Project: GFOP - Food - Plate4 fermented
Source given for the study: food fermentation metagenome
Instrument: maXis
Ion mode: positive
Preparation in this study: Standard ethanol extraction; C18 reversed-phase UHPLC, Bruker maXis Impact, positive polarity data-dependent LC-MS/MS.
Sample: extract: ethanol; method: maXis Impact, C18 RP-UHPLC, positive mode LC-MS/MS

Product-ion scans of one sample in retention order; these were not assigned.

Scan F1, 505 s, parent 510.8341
# 质荷比;相对强度 %
95.0884;21.47
307.2697;100.00

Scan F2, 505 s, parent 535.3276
# 质荷比;相对强度 %
81.0718;8.54
89.0643;12.03
95.0890;7.44
109.1060;16.44
133.0899;13.95
135.1194;8.45
144.0810;9.55
161.1382;7.53
203.0569;10.74
307.2695;100.00
308.2674;20.29
533.3566;7.99
535.3262;76.03

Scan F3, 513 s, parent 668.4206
# 质荷比;相对强度 %
83.0900;1.52
99.0465;1.64
177.1069;1.53
309.2864;36.60
310.2888;7.46
311.3028;3.33
622.0425;7.21
665.4044;2.47
665.7486;2.04
665.9131;1.66
665.9448;1.69
666.0787;1.98
668.4193;100.00

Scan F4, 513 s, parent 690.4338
# 质荷比;相对强度 %
133.0911;4.42
307.2725;5.46
309.2880;37.30
310.2932;8.83
311.2987;13.64
365.1204;5.65
547.4576;5.21
688.4256;4.22
690.4354;100.00

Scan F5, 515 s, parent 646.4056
# 质荷比;相对强度 %
133.0882;1.47
184.0782;6.25
309.2870;31.15
310.2910;7.22
311.3015;2.70
589.3636;1.27
643.3919;1.38
643.4248;1.65
646.4062;100.00

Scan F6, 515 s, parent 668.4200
# 质荷比;相对强度 %
309.2868;50.20
310.2911;13.42
481.2700;3.99
602.8795;4.33
622.0450;18.60
665.4106;7.60
665.7380;5.24
666.4155;12.84
666.9040;7.74
668.4191;100.00

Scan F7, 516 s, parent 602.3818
# 质荷比;相对强度 %
309.2873;35.74
310.2917;6.25
311.2967;1.44
602.3797;100.00

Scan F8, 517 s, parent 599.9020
# 质荷比;相对强度 %
133.0874;5.55
309.2870;100.00
310.2908;18.82

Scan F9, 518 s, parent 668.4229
# 质荷比;相对强度 %
133.0898;2.14
309.2875;32.08
310.2911;7.71
311.2951;1.54
668.4224;100.00

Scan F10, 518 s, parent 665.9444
# 质荷比;相对强度 %
133.0901;7.81
309.2874;100.00
310.2914;22.94

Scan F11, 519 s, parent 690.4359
# 质荷比;相对强度 %
133.0893;3.46
184.0794;2.97
309.2874;73.83
310.2880;14.62
624.3996;5.83
624.8950;3.60
646.4053;3.13
690.4371;100.00

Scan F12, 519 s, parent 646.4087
# 质荷比;相对强度 %
133.0901;1.37
309.2873;28.32
310.2913;6.60
646.4085;100.00
